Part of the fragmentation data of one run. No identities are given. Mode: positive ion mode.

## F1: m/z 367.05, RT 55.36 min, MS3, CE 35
235.2418 <4%>
249.0893 <3%>
277.1671 <4%>
295.0955 <7%>
306.9597 <3%>
321.8482 <4%>
331.1332 <9%>
349.1585 <100%>

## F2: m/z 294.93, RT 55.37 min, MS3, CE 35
233.0655 <100%>
276.6410 <31%>
277.2733 <59%>

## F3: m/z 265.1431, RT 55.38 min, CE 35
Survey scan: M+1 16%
97.0170 <4%>
108.9996 <5%>
151.0734 <12%>
153.0652 <9%>
162.9911 <14%>
173.0262 <8%>
177.1471 <10%>
181.0540 <19%>
185.1216 <7%>
187.0654 <16%>
191.1158 <11%>
201.0387 <29%>
203.1783 <4%>
205.0491 <68%>
209.0719 <100%>
219.1317 <18%>
229.1545 <40%>
247.1383 <93%>

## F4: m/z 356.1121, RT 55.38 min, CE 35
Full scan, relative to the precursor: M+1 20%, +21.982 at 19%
131.0499 <3%>
133.0938 <5%>
161.0022 <56%>
162.0070 <33%>
163.0666 <22%>
310.1967 <4%>
314.2743 <5%>
320.1143 <38%>
326.0994 <7%>
338.0406 <100%>

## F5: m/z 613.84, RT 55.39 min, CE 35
336.1710 <9%>
357.2003 <9%>
452.3979 <13%>
468.4274 <15%>
498.1528 <8%>
522.1651 <12%>
524.2680 <17%>
528.3186 <14%>
552.7703 <15%>
555.1102 <14%>
574.6436 <15%>
577.1035 <16%>
585.3279 <17%>
586.4323 <8%>
592.2411 <14%>
594.2776 <15%>
595.4048 <100%>
596.4269 <45%>

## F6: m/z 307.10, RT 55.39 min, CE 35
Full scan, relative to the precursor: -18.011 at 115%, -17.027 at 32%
135.0519 <6%>
144.8494 <46%>
223.1428 <14%>
226.1179 <4%>
229.2873 <10%>
241.0768 <5%>
245.0992 <4%>
247.1660 <5%>
253.0063 <8%>
260.9801 <14%>
264.1960 <7%>
265.9515 <8%>
271.0483 <33%>
278.7843 <4%>
282.8061 <4%>
289.0056 <100%>
289.9958 <5%>
298.1018 <12%>

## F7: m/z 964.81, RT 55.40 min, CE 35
724.1140 <17%>
802.7532 <7%>
887.4267 <26%>
918.1778 <100%>
934.9863 <30%>

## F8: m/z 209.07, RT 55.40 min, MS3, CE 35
79.0656 <3%>
96.9608 <8%>
119.0905 <37%>
121.0258 <45%>
134.9745 <13%>
145.1022 <6%>
147.0786 <22%>
148.9546 <44%>
163.0228 <68%>
165.0429 <6%>
173.0323 <11%>
180.9583 <50%>
191.0924 <100%>

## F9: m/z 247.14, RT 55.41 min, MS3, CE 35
125.0861 <4%>
149.0130 <5%>
151.1044 <4%>
153.0789 <9%>
159.0724 <6%>
160.9845 <7%>
162.9495 <39%>
173.1484 <11%>
183.0493 <6%>
187.0623 <23%>
188.9558 <4%>
191.0667 <12%>
201.1704 <47%>
205.0895 <63%>
211.1048 <18%>
214.2101 <4%>
219.1435 <10%>
229.0744 <100%>

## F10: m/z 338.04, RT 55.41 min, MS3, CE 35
130.1748 <4%>
130.9866 <4%>
160.9521 <100%>
162.0764 <15%>
163.0745 <19%>
177.9587 <14%>
197.8923 <4%>
218.1594 <6%>
218.9528 <5%>
261.3068 <8%>
294.3416 <6%>
295.3469 <8%>
320.1417 <96%>

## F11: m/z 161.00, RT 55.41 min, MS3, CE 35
104.9387 <14%>
133.0397 <100%>

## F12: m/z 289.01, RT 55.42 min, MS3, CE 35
94.9779 <7%>
134.9382 <14%>
162.1143 <29%>
165.1430 <8%>
167.0309 <12%>
171.1240 <11%>
180.6702 <6%>
189.1797 <10%>
192.9154 <19%>
211.0440 <6%>
225.2508 <23%>
229.1205 <10%>
231.1117 <12%>
247.3691 <7%>
253.2709 <19%>
261.0320 <28%>
271.1091 <100%>

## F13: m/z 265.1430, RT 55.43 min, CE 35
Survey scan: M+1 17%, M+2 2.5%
134.9715 <4%>
145.0061 <5%>
151.0794 <13%>
153.0773 <7%>
162.9715 <11%>
173.1585 <9%>
177.0808 <9%>
181.0677 <16%>
185.1609 <9%>
187.0946 <13%>
191.0116 <11%>
201.1299 <28%>
203.2223 <4%>
205.1122 <64%>
208.9848 <100%>
219.1702 <17%>
229.1467 <35%>
247.1452 <85%>

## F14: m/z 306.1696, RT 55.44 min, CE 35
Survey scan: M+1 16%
112.8696 <10%>
127.0558 <9%>
144.9249 <14%>
177.0918 <7%>
180.0067 <13%>
206.8534 <9%>
215.2096 <7%>
222.2787 <14%>
237.0374 <8%>
256.9926 <16%>
260.1305 <11%>
260.8513 <9%>
270.1445 <12%>
270.9447 <8%>
288.1232 <100%>
289.0382 <38%>
292.3163 <19%>
297.3690 <9%>

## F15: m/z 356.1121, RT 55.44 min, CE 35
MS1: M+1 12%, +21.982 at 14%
131.0345 <7%>
133.0027 <5%>
160.9401 <80%>
162.0447 <35%>
163.0782 <30%>
176.1299 <4%>
178.0689 <4%>
216.0414 <3%>
310.3141 <3%>
314.1986 <8%>
320.2340 <47%>
326.1833 <11%>
338.1827 <100%>
339.2592 <3%>

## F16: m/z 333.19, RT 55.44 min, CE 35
97.0208 <4%>
110.9789 <6%>
126.9530 <18%>
144.8978 <8%>
171.0702 <21%>
186.9744 <29%>
205.0356 <22%>
219.1361 <9%>
243.0581 <8%>
258.9153 <6%>
261.3135 <7%>
266.1257 <8%>
277.1702 <5%>
279.1696 <7%>
297.0865 <33%>
310.1468 <12%>
315.1765 <100%>
323.9915 <12%>

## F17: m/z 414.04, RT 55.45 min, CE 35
265.2557 <4%>
293.9208 <18%>
322.3141 <9%>
324.0715 <100%>
342.3123 <4%>
357.3060 <6%>
377.7102 <10%>
384.7736 <7%>
395.3987 <19%>
396.2251 <31%>
405.3046 <4%>

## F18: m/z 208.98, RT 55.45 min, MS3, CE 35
119.0292 <33%>
121.0281 <35%>
135.0166 <3%>
137.0194 <3%>
145.0532 <9%>
147.0497 <24%>
148.9425 <50%>
162.9525 <71%>
165.1456 <6%>
172.9396 <14%>
181.1816 <21%>
191.0688 <100%>

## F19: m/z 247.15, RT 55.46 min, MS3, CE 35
120.9675 <9%>
124.9003 <3%>
147.1031 <4%>
148.9326 <5%>
153.0234 <7%>
159.0416 <3%>
160.9560 <5%>
163.0219 <24%>
173.1461 <4%>
183.1302 <7%>
184.9639 <4%>
187.1024 <14%>
191.0780 <8%>
201.1116 <30%>
203.2158 <4%>
205.2062 <26%>
219.1656 <15%>
229.1940 <100%>

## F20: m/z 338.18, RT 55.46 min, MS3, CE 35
133.0468 <3%>
147.0185 <5%>
161.0666 <100%>
162.0382 <28%>
163.1331 <15%>
178.0475 <5%>
232.2814 <3%>
253.9987 <4%>
267.5286 <4%>
287.9094 <3%>
291.9666 <4%>
302.1721 <6%>
310.2295 <4%>
320.1569 <79%>

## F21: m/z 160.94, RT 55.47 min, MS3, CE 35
105.0751 <14%>
114.9473 <11%>
133.0477 <100%>

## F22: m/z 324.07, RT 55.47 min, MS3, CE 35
198.3288 <11%>
211.9278 <6%>
215.7441 <5%>
227.9287 <4%>
233.8544 <86%>
251.9874 <8%>
257.6721 <16%>
263.9580 <6%>
269.9575 <18%>
287.9700 <100%>
305.9973 <39%>

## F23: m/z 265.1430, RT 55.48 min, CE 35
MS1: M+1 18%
109.0010 <4%>
151.0847 <15%>
153.0099 <7%>
158.9939 <3%>
163.0732 <15%>
173.1364 <8%>
177.1368 <8%>
180.9868 <17%>
185.2209 <7%>
187.0857 <19%>
191.0686 <7%>
201.2266 <19%>
205.1199 <67%>
209.0692 <96%>
211.1459 <4%>
219.1030 <23%>
229.1928 <44%>
247.1095 <100%>

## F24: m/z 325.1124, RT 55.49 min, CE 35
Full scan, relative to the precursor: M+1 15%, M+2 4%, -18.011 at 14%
144.9026 <5%>
163.0300 <10%>
198.9998 <3%>
223.0233 <8%>
224.7792 <6%>
253.0946 <9%>
268.2163 <34%>
269.2581 <32%>
271.0511 <25%>
288.7134 <100%>
307.0011 <30%>

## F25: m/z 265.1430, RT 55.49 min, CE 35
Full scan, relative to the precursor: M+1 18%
112.0101 <10%>
120.0555 <6%>
163.0867 <10%>
164.0344 <11%>
181.0442 <7%>
182.0037 <24%>
188.2158 <24%>
191.9997 <15%>
202.0708 <34%>
205.1609 <20%>
206.1138 <32%>
209.1889 <17%>
210.0261 <80%>
218.1258 <6%>
220.1989 <27%>
224.9577 <6%>
248.0663 <100%>
249.7977 <6%>

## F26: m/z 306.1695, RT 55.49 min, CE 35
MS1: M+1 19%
141.9709 <8%>
177.1258 <8%>
177.9918 <8%>
180.0294 <9%>
185.1375 <9%>
188.2182 <6%>
200.0312 <7%>
216.1241 <14%>
216.9511 <11%>
246.2364 <7%>
250.0606 <7%>
253.1912 <13%>
260.1105 <28%>
260.9579 <7%>
264.9293 <18%>
288.0875 <100%>
289.0281 <46%>
292.2551 <12%>

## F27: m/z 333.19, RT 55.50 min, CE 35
96.9834 <5%>
108.9319 <9%>
144.9288 <8%>
152.9861 <5%>
170.9736 <19%>
187.0896 <11%>
189.1595 <14%>
190.9200 <6%>
200.0601 <12%>
205.0455 <24%>
243.0454 <11%>
273.1335 <6%>
275.8258 <7%>
287.2709 <4%>
288.9457 <7%>
297.3016 <20%>
309.9705 <11%>
315.0790 <100%>

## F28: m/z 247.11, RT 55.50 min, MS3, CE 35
108.9510 <5%>
110.8112 <3%>
125.0627 <9%>
137.1876 <7%>
151.0899 <6%>
153.0217 <14%>
163.0647 <16%>
173.0841 <20%>
177.2483 <6%>
185.1684 <4%>
187.2214 <25%>
189.1739 <5%>
201.1404 <25%>
203.1175 <12%>
205.0863 <52%>
211.1315 <14%>
219.1067 <11%>
229.1543 <100%>

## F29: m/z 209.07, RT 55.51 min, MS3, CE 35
93.0119 <4%>
119.0446 <71%>
121.0254 <47%>
131.1494 <5%>
135.0634 <9%>
137.0625 <4%>
144.8815 <13%>
146.8717 <33%>
148.8990 <44%>
152.9697 <3%>
162.9443 <100%>
164.8676 <17%>
172.9453 <17%>
181.1000 <68%>
191.1082 <92%>

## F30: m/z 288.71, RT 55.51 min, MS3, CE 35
144.8923 <10%>
165.1252 <10%>
271.2027 <100%>

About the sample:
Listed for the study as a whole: food metagenome, blank sample
Instrument: LTQ-FT (Thermo Fisher Scientific)
Sample: organism: food metagenome; food: Honey
Project: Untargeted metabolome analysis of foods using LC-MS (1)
